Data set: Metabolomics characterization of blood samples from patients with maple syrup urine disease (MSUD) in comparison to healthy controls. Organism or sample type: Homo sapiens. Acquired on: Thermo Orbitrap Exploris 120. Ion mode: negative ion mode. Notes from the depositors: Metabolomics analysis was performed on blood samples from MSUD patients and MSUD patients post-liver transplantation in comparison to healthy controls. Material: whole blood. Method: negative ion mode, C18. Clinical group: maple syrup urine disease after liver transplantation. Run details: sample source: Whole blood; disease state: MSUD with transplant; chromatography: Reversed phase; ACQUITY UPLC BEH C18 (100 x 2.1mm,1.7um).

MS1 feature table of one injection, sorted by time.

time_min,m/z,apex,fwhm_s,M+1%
3.52,159.0663,4.4e4,8,-
3.53,727.5482,2.7e5,15,-
3.53,227.0148,7.7e4,20,-
3.53,283.2562,6.4e4,4,-
3.53,806.6208,5.3e4,7,-
3.53,621.4374,5.2e4,7,-
3.53,145.0506,4.5e4,4,-
3.53,800.5812,4.4e5,7,-
3.53,456.2390,8.4e4,8,-
3.53,815.5545,6.8e4,9,-
3.53,822.6141,6.4e4,9,51
3.53,791.5645,6.4e4,8,-
3.53,807.5890,4.5e4,7,-
3.54,365.3425,4.7e5,5,-
3.54,873.7057,7.9e4,13,57
3.54,74.8316,6.5e4,6,-
3.54,804.5760,5.6e5,7,-
3.54,105.0172,5.2e5,2,-
3.54,745.5012,1.1e5,5,-
3.54,755.4848,8.3e4,8,-
3.54,736.4763,4.9e4,4,-
3.54,812.5235,1.5e5,5,57
3.54,391.3582,9.2e4,5,-
3.54,806.5843,8.4e4,8,-
3.54,566.4792,6.1e4,5,-
3.54,456.7407,4.3e4,2,-
3.55,762.5086,2.3e5,6,-
3.55,830.6275,1.2e5,9,-
3.55,366.3458,1.1e5,5,-
3.55,786.5641,8.4e4,6,-
3.55,679.5640,6.2e4,5,-
3.55,744.4977,2.1e5,5,-
3.55,778.5603,8.2e4,5,-
3.55,469.2466,6.8e4,3,-
3.55,790.5963,6.2e4,6,-
3.55,144.9235,6.2e4,12,-
3.56,804.6123,3.5e5,6,48
3.56,647.4663,7.7e4,5,52
3.56,779.5638,6.8e4,4,-
3.56,540.4635,6.0e4,5,-
3.56,782.4978,5.9e4,12,-
3.56,596.5260,4.4e4,4,-
3.56,629.5546,4.1e4,4,-
3.56,676.4907,4.1e4,2,-
3.56,724.5297,3.1e5,5,48
3.56,792.5550,1.6e5,6,65
3.56,831.6316,7.5e4,6,-
3.56,508.3497,6.6e4,18,-
3.56,68.9957,5.4e4,17,-
3.56,756.4875,4.6e4,6,-
3.56,543.4395,4.5e4,6,-
3.56,329.2699,4.2e4,3,-
3.56,847.6262,4.1e4,5,-
3.57,699.4972,3.0e5,8,44
3.57,650.5732,5.6e4,6,-
3.57,736.5280,8.3e4,5,-
3.57,692.6200,6.1e4,8,-
3.57,317.9769,5.9e4,28,-
3.57,728.5239,5.0e4,5,-
3.57,569.4537,4.7e4,5,-
3.57,798.5289,4.5e4,4,-
3.57,131.9475,4.4e4,11,-
3.58,766.5396,6.1e5,5,53
3.58,339.3268,4.9e5,4,24
3.58,808.5135,2.3e5,10,50
3.58,835.5318,1.1e5,10,-
3.58,695.4660,9.5e4,5,50
3.58,181.0718,7.0e4,23,-
3.58,147.0470,4.8e4,12,-
3.58,811.5707,4.1e4,2,-
3.58,706.6361,1.2e5,9,47
3.58,171.0275,9.5e4,21,-
3.58,624.5574,7.1e4,6,-
3.58,341.1089,6.8e4,25,-
3.58,707.5946,4.7e4,4,-
3.58,789.5245,4.5e4,6,-
3.58,778.5971,4.3e4,4,-
3.58,403.3057,4.1e4,5,-
3.59,883.5342,4.6e5,4,55
3.59,838.5606,3.3e5,5,47
3.59,830.5929,3.0e5,12,50
3.59,733.5502,5.8e4,7,-
3.59,856.6071,5.3e4,5,-
3.59,763.5112,1.2e5,6,-
3.59,704.6204,7.2e4,11,47
3.59,90.0277,6.6e4,33,-
3.59,393.1718,5.1e4,9,-
3.59,627.5321,4.5e4,5,-
3.59,857.5186,6.5e5,4,57
3.59,709.6104,8.5e4,6,-
3.59,129.9758,7.1e4,5,-
3.59,759.5646,5.6e4,8,-
3.60,131.9443,4.4e5,18,8
3.60,174.0020,2.4e5,5,-
3.60,161.0627,1.9e5,5,-
3.60,864.5761,1.8e5,6,49
3.60,850.5604,5.0e4,4,-
3.60,388.2926,4.6e4,6,-
3.61,101.9338,5.8e5,46,5
3.61,102.9320,1.5e5,25,-
3.61,361.2575,7.4e4,5,-
3.61,698.5134,6.9e4,4,48
3.61,160.0663,4.5e4,3,-
3.62,115.0208,2.4e5,6,-
3.62,143.9915,1.7e5,16,-
3.62,204.0176,7.3e4,2,-
3.62,114.0245,6.0e4,9,-
3.62,176.0420,6.3e4,4,-
3.62,158.0122,5.5e4,3,-
3.62,291.0076,4.9e4,5,-
3.62,99.9257,4.6e4,8,-
3.63,177.0383,1.4e5,4,-
3.63,205.0140,1.1e5,2,-
3.63,123.9021,1.0e5,14,-
3.63,132.0350,7.4e4,4,-
3.63,161.9136,2.6e5,4,-
3.63,164.0419,9.2e4,2,-
3.63,150.0263,8.4e4,2,-
3.63,156.9447,8.2e4,6,-
3.63,107.0214,8.0e4,5,-
3.63,147.9465,7.5e4,8,-
3.63,230.8694,6.2e4,4,-
3.63,719.5343,5.1e4,5,48
3.63,190.0379,4.9e4,2,-
3.63,133.0314,3.2e5,5,-
3.63,118.0365,2.1e5,5,-
3.63,165.0382,2.1e5,2,-
3.63,142.9249,1.8e5,4,-
3.63,151.0227,1.5e5,3,-
3.63,173.9548,1.4e5,4,-
3.63,200.8589,1.3e5,5,-
3.63,216.0540,1.3e5,3,-
3.63,243.8993,9.5e4,2,-
3.63,191.0344,7.4e4,2,-
3.63,245.0490,6.9e4,3,-
3.63,189.0191,6.9e4,4,-
3.63,87.0087,6.9e4,4,-
3.63,215.9218,6.6e4,5,-
3.63,175.9513,5.6e4,4,-
3.63,162.9398,5.2e4,12,-
3.64,174.9512,4.7e5,10,-
3.64,119.0329,4.0e5,6,-
3.64,103.0245,3.3e5,5,-
3.64,246.0453,2.2e5,3,-
3.64,247.0417,2.2e5,3,-
3.64,201.0421,2.0e5,3,-
3.64,274.0611,9.5e4,3,-
3.64,179.0148,8.7e4,4,-
3.64,114.9362,8.5e4,1,-
3.64,114.9493,8.0e4,5,-
3.64,321.0571,6.7e4,2,-
3.64,178.0184,6.5e4,4,-
3.64,216.0384,4.5e5,4,-
3.64,177.0163,1.4e5,5,-
3.64,192.0347,1.1e5,4,-
3.64,193.0341,9.2e4,4,-
3.64,191.0348,6.3e4,2,-
3.64,215.0420,5.7e4,3,-
3.64,287.0381,4.6e4,2,-
3.64,149.9447,4.2e4,5,-
3.65,306.0452,6.2e5,3,-
3.65,232.0467,5.6e5,6,-
3.65,260.0454,5.3e5,3,-
3.65,276.0538,4.3e5,3,-
3.65,307.0415,3.4e5,3,-
3.65,277.0501,3.1e5,3,-
3.65,191.0711,2.8e5,3,-
3.65,275.0574,2.6e5,3,-
3.65,194.0304,2.4e5,4,-
3.65,203.9461,2.3e5,4,-
3.65,195.0268,2.3e5,4,-
3.65,165.0384,2.1e5,6,-
3.65,190.0748,2.1e5,3,-
3.65,144.0329,1.2e5,3,-
3.65,320.0608,1.2e5,3,-
3.65,223.0200,1.1e5,45,-
3.65,319.0644,9.7e4,3,-
3.65,244.9545,8.4e4,3,-
3.65,158.0486,8.1e4,3,-
3.65,230.0541,7.2e4,6,-
3.65,264.0425,7.1e4,3,-
3.65,230.9388,7.0e4,3,-
3.65,288.0344,6.5e4,3,-
3.65,318.0680,5.2e4,2,-
3.65,189.0785,5.1e4,4,-
3.65,190.0383,5.1e4,2,-
3.65,265.0387,4.9e4,2,-
3.65,119.9470,4.3e4,4,-
3.65,258.9702,4.2e4,2,-
3.65,236.0416,4.2e4,2,-
3.65,305.0488,4.7e5,3,-
3.65,177.0555,2.8e5,3,-
3.65,176.0591,2.1e5,3,-
3.65,304.0525,1.8e5,3,-
3.65,205.0504,1.1e5,3,-
3.65,193.0310,9.6e4,6,-
3.65,150.0235,9.2e4,8,-
3.65,121.0314,7.9e4,8,-
3.65,220.0353,7.4e4,4,-
3.65,188.0227,5.6e4,4,-
